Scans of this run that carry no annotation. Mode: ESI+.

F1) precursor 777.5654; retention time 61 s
HIGH [> 20 %]	131.0788	167.0101	184.0754	201.0299	226.9509	237.2070	288.9251	312.2575	317.2551	339.2903	362.9217	372.1545	444.0696	495.2915	496.2970	509.3025	523.3210	524.3156	576.5266	642.7798	702.8465	775.5248

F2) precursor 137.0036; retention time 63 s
HIGH [> 20 %]	97.9943	99.0109	107.0007	109.0053	116.0052
MID [5–20 %]	90.0018	90.9881	99.9915	108.0149	109.1035	110.9949	111.8478	113.9136	116.0475	116.9088	116.9992	120.9924	121.0877	129.0138	130.0080	131.0061	134.1199

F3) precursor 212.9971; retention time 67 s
HIGH [> 20 %]	97.9944	116.0044	137.0007	146.0065	176.0080
MID [5–20 %]	61.0204	89.9791	107.0000	125.0126	128.9482	133.0684	138.0023	139.1091	144.9552	145.9633	150.9509	155.0173	158.0199	169.0197	170.0121	177.0088	196.9483

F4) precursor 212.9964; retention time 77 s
HIGH [> 20 %]	97.9945	107.0001	137.0012	146.0050	176.0100
MID [5–20 %]	98.9890	101.0809	116.0040	116.9689	121.0262	134.9739	135.0559	135.8354	138.0034	145.8887	145.9752	147.0066	163.1111	166.9947	169.1180	185.0948

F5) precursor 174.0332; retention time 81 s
HIGH [> 20 %]	97.9937	106.9988	116.0042	137.0006	146.0056
MID [5–20 %]	89.9808	90.9860	91.0373	98.9909	105.9706	107.9994	114.9693	117.0032	125.9889	137.1745	137.9962	138.0547	144.9765	146.9987	147.0446	150.9458	156.9593

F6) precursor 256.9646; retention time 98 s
HIGH [> 20 %]	134.9554	178.9454	196.9567
MID [5–20 %]	101.9542	109.0764	118.9944	132.9791	135.0780	135.9529	162.9686	164.8926	169.0714	173.0616	175.1492	179.9569	180.9450	183.0293	189.1618	195.2121	213.9194	237.9310	254.9426

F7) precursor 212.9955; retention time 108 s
HIGH [> 20 %]	97.9943	106.9994	137.0006	146.0052	176.0074
MID [5–20 %]	90.9842	107.9902	116.0030	134.9766	135.0513	136.9044	137.9975	141.0546	142.9280	144.0102	147.0071	150.0426	159.9846	162.0554	177.0083	179.0103	196.1028

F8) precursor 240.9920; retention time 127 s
HIGH [> 20 %]	162.9735	180.9823
MID [5–20 %]	68.0275	147.0374	163.9710	164.9700	178.9543	181.9860	199.9224	203.9961	238.9695	239.1111	239.2434
LOW [≤ 5 %]	165.1367

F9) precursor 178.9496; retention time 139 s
HIGH [> 20 %]	101.0036
MID [5–20 %]	78.0669	97.9946	98.9887	100.0760	107.0001	107.9946	108.9930	113.0164	116.0042	128.9342	137.0182	139.0125	139.0477	147.0022	148.0025	162.9723	165.9569
LOW [≤ 5 %]	84.9302	125.0189	135.0083	136.9506

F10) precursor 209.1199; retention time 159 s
HIGH [> 20 %]	107.0856	126.1092	128.9973	140.9950	141.0919	146.0685	148.9982	151.0693	156.0938	159.0541	165.1016	166.1106	166.9710	168.9880	170.0529	175.1196	180.9855	185.0156	191.1039	198.0494	198.9607	207.1388

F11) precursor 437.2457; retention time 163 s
HIGH [> 20 %]	109.0635	110.0550	136.0483	149.0977	162.9986	164.9890	178.9431	229.0267	237.1112	247.1690	249.0780	282.9076	329.1062	336.1329	352.1583	356.0042	356.9549	359.0673	388.1583	391.1596	435.1512	435.2757

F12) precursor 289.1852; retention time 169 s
HIGH [> 20 %]	209.1131	233.1105
MID [5–20 %]	109.0281	134.9757	140.0136	145.1055	149.0953	192.1012	201.0687	210.1161	211.1208	220.0570	222.0661	229.1584	236.0582	240.0375	242.0241	247.1264	248.1336	256.1250	271.0541	273.2143

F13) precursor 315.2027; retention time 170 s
HIGH [> 20 %]	109.0634	135.0831	154.9398	173.1473	178.0895	195.1195	202.1057	213.1275	219.0956	229.2135	231.1432	235.0931	237.1009	241.1183	245.9658	255.1686	257.0207	259.1309	277.1200	297.0395	297.0867	313.1602

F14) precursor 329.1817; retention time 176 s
HIGH [> 20 %]	132.0896	137.0548	145.0719	145.0983	146.0347	152.0672	168.0475	169.0448	184.0415	195.1000	203.1038	213.0113	242.0736	243.1110	244.1184	249.1063	256.1081	269.1527	295.1784	311.1570	316.1559	327.1324

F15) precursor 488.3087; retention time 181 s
HIGH [> 20 %]	161.0606	198.1781	210.0992	221.1134	231.0217	251.1331	265.1527	273.1417	281.1292	299.1715	341.1279	343.1819	364.6585	395.2595	409.2328	437.1749	441.7473	444.1138	448.7012	466.1901	472.2296	486.2769

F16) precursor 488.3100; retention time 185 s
HIGH [> 20 %]	152.0550	163.0520	171.0691	196.8972	228.0580	231.0642	231.1399	259.1308	287.0464	302.1706	305.1877	328.1574	339.0619	348.0957	370.0217	413.2643	414.2655	437.6664	461.2109	467.2310	470.2835	485.7867

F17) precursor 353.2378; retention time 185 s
HIGH [> 20 %]	50.9482	111.0426	145.1032	149.0735	197.1151	233.0834	239.1182	240.1146	242.1016	252.1688	254.1434	256.1410	257.1293	261.1144	269.1016	272.0970	279.1010	284.1440	317.1193	324.1035	335.1121	351.2097

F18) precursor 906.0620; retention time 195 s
HIGH [> 20 %]	128.0372	271.9736	329.0831	339.0149	340.0119	575.9661	576.9588	577.9559	904.0381
MID [5–20 %]	127.0316	213.9633	323.9884	329.1170	338.0086	405.9882	474.9114	504.9103	522.0454	524.0380	527.0448	595.6849	850.6912

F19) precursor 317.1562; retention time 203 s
HIGH [> 20 %]	162.9728	240.9865	257.1248	297.1241	315.2252
MID [5–20 %]	119.0858	121.0621	131.0852	135.0789	136.0878	145.1031	155.1479	180.9829	183.0878	197.9765	198.9915	241.9921	271.1360	278.1277	282.1028	287.1037	315.1904

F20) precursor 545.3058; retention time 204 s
HIGH [> 20 %]	331.1006	415.1574	429.1815	443.1851
MID [5–20 %]	112.9952	123.0948	157.0152	175.0696	185.0442	203.1114	211.1016	259.0764	261.1049	314.0895	332.1063	333.1006	347.1756	403.1528	418.1504	469.2077	527.2783	543.2943

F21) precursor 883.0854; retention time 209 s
HIGH [> 20 %]	100.0777	185.0724	273.0351	274.0365	287.0466	316.0742	330.0917	464.9435	466.9442	467.9456	468.9393	492.9382	494.9352	496.9407	509.9621	511.9661	569.9860	609.0391	611.0348	613.0320	881.0647
MID [5–20 %]	202.0463

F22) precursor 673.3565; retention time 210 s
HIGH [> 20 %]	138.9818	147.0828	160.0798	183.1148	227.1183	237.0959	271.1197	326.1776	360.1807	364.1726	365.1127	398.1455	419.0379	420.1913	467.2224	511.2851	512.2929	569.1276	583.2482	615.9982	658.3058	665.2159

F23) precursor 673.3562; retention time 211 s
HIGH [> 20 %]	145.0553	191.1399	239.9729	262.0673	279.1344	287.1848	299.0583	322.1075	353.1265	370.1520	421.1304	442.2835	463.8218	468.1866	487.1804	499.1660	509.2832	511.2818	512.2871	577.4283	590.2094	600.2014

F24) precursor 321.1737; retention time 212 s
HIGH [> 20 %]	162.9733	240.9867	272.1252
MID [5–20 %]	101.0072	109.9715	124.9876	133.1004	147.1191	156.0367	164.9725	175.1118	180.9840	201.0564	202.0662	209.0306	211.0641	212.2308	242.9814	245.0752	263.1122	285.9686	305.1635

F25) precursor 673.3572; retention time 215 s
HIGH [> 20 %]	511.2857	512.2894
MID [5–20 %]	155.0711	265.1270	283.1083	343.1675	347.0976	433.1981	449.5198	455.0897	460.0662	513.2928	582.2586	584.0800	584.2676	636.2904	643.2621	670.3405	670.7968	670.8380	671.3370	671.3835

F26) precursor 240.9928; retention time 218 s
HIGH [> 20 %]	162.9724	180.9831
MID [5–20 %]	105.0117	129.0132	139.0148	141.8445	142.0439	164.9687	165.0633	175.0907	181.1034	181.9910	184.0884	192.9491	200.0796	203.1069	209.0604	220.0985	220.9703
LOW [≤ 5 %]	104.0534	112.0116	153.0742

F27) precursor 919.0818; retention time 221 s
HIGH [> 20 %]	352.0741	353.0730	587.9653	589.9693	590.9777	591.9670	677.9747	917.0529
MID [5–20 %]	155.9820	170.0296	207.0586	250.0087	252.0172	309.0346	326.9833	331.1277	335.0556	346.9717	354.0673	466.9409	540.7990	588.9797

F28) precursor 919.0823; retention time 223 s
HIGH [> 20 %]	352.0737	587.9703	589.9691	590.9728	591.9654	917.0559
MID [5–20 %]	241.0404	288.0522	318.0840	353.0743	354.0737	355.0839	394.0068	588.9766	590.0789	677.9680	738.9791	781.6679	789.9827	897.0474	899.0848	907.6093

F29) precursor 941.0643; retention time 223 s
HIGH [> 20 %]	246.0150	340.0674	374.0564	375.0580	589.9725	939.0241
MID [5–20 %]	175.0749	189.9860	217.0767	232.9996	299.0481	376.0559	376.9949	377.0568	487.0047	551.3044	569.6265	607.2624	625.9788	937.0032	937.9609	938.0089

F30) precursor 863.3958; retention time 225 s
HIGH [> 20 %]	439.2436	861.3728
MID [5–20 %]	204.1110	207.1417	224.9850	249.1598	383.1849	440.2573	441.2503	446.7941	447.1123	449.0517	469.5095	505.8666	512.1705	529.6251	531.1736	541.2156	563.2275	632.5461	654.5469	685.3840

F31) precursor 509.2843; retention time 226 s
HIGH [> 20 %]	133.9327	171.1161	203.1228	211.9700	271.1689	332.0848	335.1960	387.2572	424.1458	425.2367	431.6629	433.1609	449.4946	452.1313	460.0663	467.5409	468.0187	468.4967	488.1208	488.3055	491.3137	502.5330

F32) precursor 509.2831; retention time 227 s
HIGH [> 20 %]	127.0361	151.0921	162.0979	163.0673	169.0501	173.0505	208.0649	224.0754	231.0854	293.1646	412.7311	422.9948	426.6906	451.0486	454.2749	461.0209	467.0117	468.5122	469.5171	495.9962	507.2260	507.2623

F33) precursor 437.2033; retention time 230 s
HIGH [> 20 %]	105.0667	164.0522	166.0619	190.0930	228.1091	246.9594	274.1922	297.1366	301.1360	329.6914	333.1717	351.1844	357.1768	358.1651	361.1620	374.1407	379.1734	385.1374	397.2525	434.0933	434.2567	435.0392

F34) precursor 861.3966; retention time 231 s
HIGH [> 20 %]	199.1460	217.1030	325.0860	437.1930	445.1201	447.1115	453.1703	456.1730	470.1953	492.2669	513.9510	531.1679	571.2756	575.2925	604.1912	623.3332	778.2162	782.4691	857.1280	857.1772	859.1113	859.1891

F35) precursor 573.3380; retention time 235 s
HIGH [> 20 %]	143.0489	185.0419	201.0397	257.1325	331.0994	346.1159	417.2027	443.1852	444.1894	461.1341	471.1909	471.2273	481.0981	545.5066	571.2542
MID [5–20 %]	161.0583	239.0950	251.9848	365.1988	467.5237	533.0151	571.8133

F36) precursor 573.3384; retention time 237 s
HIGH [> 20 %]	123.1124	149.0419	166.1260	184.0328	185.0387	211.9554	297.0158	301.0919	315.1873	331.1049	373.1528	391.1322	403.1863	443.1905	462.5240	479.7371	540.3085	564.3284	570.2703	570.3770	571.2502	571.2794

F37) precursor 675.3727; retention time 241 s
HIGH [> 20 %]	513.3006	514.3038	672.3407
MID [5–20 %]	144.0624	177.0926	219.0193	231.1038	283.1397	301.1788	339.1854	345.1653	346.1616	346.6602	347.1633	415.3191	489.9916	515.3011	515.4730	522.2001	599.2064	646.9577	673.3531

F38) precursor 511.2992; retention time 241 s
HIGH [> 20 %]	152.9498	158.9940	164.0830	174.0338	181.1222	182.0769	200.0825	211.0671	239.1752	265.0722	267.2768	289.0462	327.2571	346.1684	346.6754	419.6985	423.6667	440.0266	455.1029	468.8891	469.2856	481.9937

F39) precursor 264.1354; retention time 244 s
HIGH [> 20 %]	109.1072	135.0036	140.9455	147.0291	151.1559	154.0272	156.0318	180.0818	184.0398	189.0520	207.0582	234.0691	249.1380	253.0832	262.1862
MID [5–20 %]	163.1234	191.0217	203.0200	213.0987	226.9296	238.9383	262.1301

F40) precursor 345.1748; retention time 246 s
HIGH [> 20 %]	105.0687	119.0862	121.1015	123.1279	135.0783	145.1038	147.0274	150.1129	174.1387	176.9945	209.1573	225.0828	243.0967	264.1305	265.1336	281.2230	293.0080	309.1852	325.2091	334.7007	343.1588	343.2248

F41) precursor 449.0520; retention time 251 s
HIGH [> 20 %]	287.0513	330.0932
MID [5–20 %]	100.0774	142.0510	156.0452	188.0388	198.9374	202.0523	223.9895	231.0338	239.0157	241.0165	249.9834	288.0538	331.0961	332.0893	447.0300
LOW [≤ 5 %]	184.9577	197.9864	226.0558	335.0979	436.9594

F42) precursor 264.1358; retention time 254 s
HIGH [> 20 %]	110.0092	131.0002	147.0293	156.0348	157.0358	177.1292	183.1140	191.0184	192.1033	203.0209	255.1191	262.1495
MID [5–20 %]	97.0735	101.0087	112.9921	121.1099	133.1073	135.1216	181.1035	215.0263	225.0330	233.0288

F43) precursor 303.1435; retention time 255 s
HIGH [> 20 %]	264.1288
MID [5–20 %]	130.9999	156.0379	177.0034	203.0216	293.0580	300.7819	301.1755
LOW [≤ 5 %]	132.0006	152.9892	183.1000	199.0339	219.0812	265.1284	265.1630	266.1212	280.2363	285.2255	290.1402

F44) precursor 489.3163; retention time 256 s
HIGH [> 20 %]	217.1938	218.1969	235.2045	236.2078	309.2411
MID [5–20 %]	95.0865	123.1181	133.1013	135.1147	137.1331	147.1180	151.1480	156.0462	165.1293	200.9337	249.9820	310.2438	327.2473	393.2572	471.2939	472.2940	473.3015

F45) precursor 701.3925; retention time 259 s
HIGH [> 20 %]	179.0392	218.1191	235.1330	238.1193	279.1413	287.0603	310.1871	311.1201	314.1886	329.2115	337.1055	341.1801	374.3107	411.0838	433.2443	449.5500	450.0396	463.1540	500.7952	598.9058	659.8793	699.3211

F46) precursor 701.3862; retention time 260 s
HIGH [> 20 %]	169.0969	175.0725	179.1058	201.1283	229.1025	237.1729	257.1425	272.0351	277.1367	289.1513	325.1833	337.2144	348.1557	413.2777	506.9510	520.9005	539.3117	541.2487	587.2355	679.6044	699.3757	699.4119

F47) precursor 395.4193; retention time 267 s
HIGH [> 20 %]	125.0479	135.0801	153.0927	157.8645	191.0329	192.9079	290.1235	291.1575	294.1781	295.1586	307.6688	315.1857	317.0385	324.0862	327.1800	336.1756	355.0744	358.1561	358.6761	359.1723	387.9396	393.2050

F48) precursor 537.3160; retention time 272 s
HIGH [> 20 %]	109.0657	141.0755	205.1246	235.1299	238.9937	287.0518	293.1991	297.1481	346.6607	456.1607	466.9606	469.1435	476.1265	480.2477	480.4876	489.1815	503.0154	507.5066	510.0040	519.4841	535.2834	535.3384

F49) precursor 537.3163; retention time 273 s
HIGH [> 20 %]	105.9193	111.1183	201.0973	261.2339	265.1923	300.2749	302.8530	303.1128	321.1550	325.1978	393.1230	393.6953	462.1910	489.4943	503.2854	511.0144	519.4845	521.5095	524.0394	528.4907	528.8476	535.2834

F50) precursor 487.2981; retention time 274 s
HIGH [> 20 %]	100.0740	156.0470	161.1040	201.9421	202.0482	221.9955	228.9881	235.2027	239.0216	287.0491	323.2556	329.8908	330.0923	331.0884	363.9075	372.9760	386.9845	485.1689
MID [5–20 %]	144.0721	236.9860	251.9765	390.0030

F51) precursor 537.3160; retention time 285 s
HIGH [> 20 %]	127.1552	147.1023	185.0402	227.0197	233.9809	261.2242	269.1771	274.1432	277.1367	278.1447	324.1470	337.8578	362.1934	457.1092	489.5162	494.7832	518.0021	528.4835	530.4642	533.0065	534.2863	534.7903

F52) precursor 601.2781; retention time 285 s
HIGH [> 20 %]	107.0858	123.1126	162.9862	166.9815	185.0050	207.1419	213.1598	215.0205	219.0164	243.1125	259.0876	270.9868	288.9937	345.0189	352.8464	376.0067	405.3820	534.2156	537.3040	538.3172	553.2670	599.2647

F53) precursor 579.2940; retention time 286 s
HIGH [> 20 %]	115.0374	353.2647	354.2722	513.2946	561.2672
MID [5–20 %]	113.0080	149.0190	211.0412	248.1371	249.0018	254.1165	295.1277	311.1412	353.3214	355.2746	366.6726	415.1937	519.4889	529.0123	530.2534	577.2282	577.2617

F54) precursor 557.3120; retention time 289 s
HIGH [> 20 %]	239.2360	313.2721	314.2746	331.2829	332.2835
MID [5–20 %]	95.0867	109.1000	151.1511	162.0779	190.9970	240.2424	257.2462	258.2496	465.2481	539.2946	540.2917
LOW [≤ 5 %]	123.1142	136.9926	221.2258	321.1656	513.3158	519.4941

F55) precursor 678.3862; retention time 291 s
HIGH [> 20 %]	58.9732	137.1346	168.9545	203.0775	209.0422	264.9684	282.9913	284.9698	286.1841	332.1679	347.0978	359.2351	382.2062	515.3231	516.3164	519.2617	561.6702	597.2371	601.2535	618.2778	636.0549	638.0289

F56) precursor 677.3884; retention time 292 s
HIGH [> 20 %]	125.0610	157.1449	158.9889	165.1323	188.1636	207.0701	239.1135	265.1368	265.9802	266.1456	377.8841	515.3198	516.3245	517.2228	595.2422	596.2548	597.2491	601.2636	602.2573	603.3594	631.2004	674.2393

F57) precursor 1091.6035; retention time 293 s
HIGH [> 20 %]	513.3015	539.2862	601.2593	602.2650
MID [5–20 %]	258.2443	346.9977	359.0147	511.2881	514.3090	531.2706	535.2772	537.3030	538.3225	540.1374	540.2928	541.2794	595.2465	596.2438	597.2438	603.2728	613.2749	660.6046

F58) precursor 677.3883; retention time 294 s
HIGH [> 20 %]	221.0651	264.9665	282.9792	343.0315	375.0309	414.0222	510.2855	515.3178	516.3088	595.2472	596.2466	598.2531	601.2617	601.3090	602.2620	675.3531
MID [5–20 %]	165.1324	379.2202	379.2473	599.0955	603.8640	660.2879

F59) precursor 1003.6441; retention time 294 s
HIGH [> 20 %]	513.3022	514.3054
MID [5–20 %]	276.1071	338.2016	448.1247	511.2904	512.2818	515.3080	604.2635
LOW [≤ 5 %]	188.1227	226.9476	293.0525	333.1408	354.2607	426.1527	447.1899	510.3124	535.3152	917.1435

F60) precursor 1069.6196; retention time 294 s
HIGH [> 20 %]	513.3017	514.3065
MID [5–20 %]	353.2648	515.3148	517.3106
LOW [≤ 5 %]	601.2654

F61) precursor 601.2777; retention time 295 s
HIGH [> 20 %]	135.0406	157.0053	198.9639	210.9688	242.2815	270.9856	271.9890	288.9958	313.2702	317.1905	549.5724	581.8223	598.2517
MID [5–20 %]	109.0948	164.9816	228.9708	238.9229	249.1066	272.9844	283.0015	345.0184	413.2451

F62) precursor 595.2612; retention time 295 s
HIGH [> 20 %]	124.9877	126.9669	140.9869	164.9850	182.9960	203.0191	204.9503	205.0847	228.0583	228.9433	246.9582	264.9667	282.9780	284.9667	295.1929	300.9860	313.2023	357.0171	375.0218	455.2897	467.2057	535.2247

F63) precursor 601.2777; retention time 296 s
HIGH [> 20 %]	228.9717	270.9843	345.0183	393.2553	545.2309	581.2575	595.2366	598.2549	599.2399
MID [5–20 %]	198.9603	198.9860	248.9549	250.9852	255.1833	264.9684	273.0336	314.2730	448.0529	470.1740	535.0986	563.2300	597.6785

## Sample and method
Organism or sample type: Cyanobacteria
Instrument: maXis
Preparation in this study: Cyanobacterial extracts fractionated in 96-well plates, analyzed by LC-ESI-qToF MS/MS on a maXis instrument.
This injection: method: LC-ESI-qToF MS/MS, maXis
Title: Cyanobacteria
Accession: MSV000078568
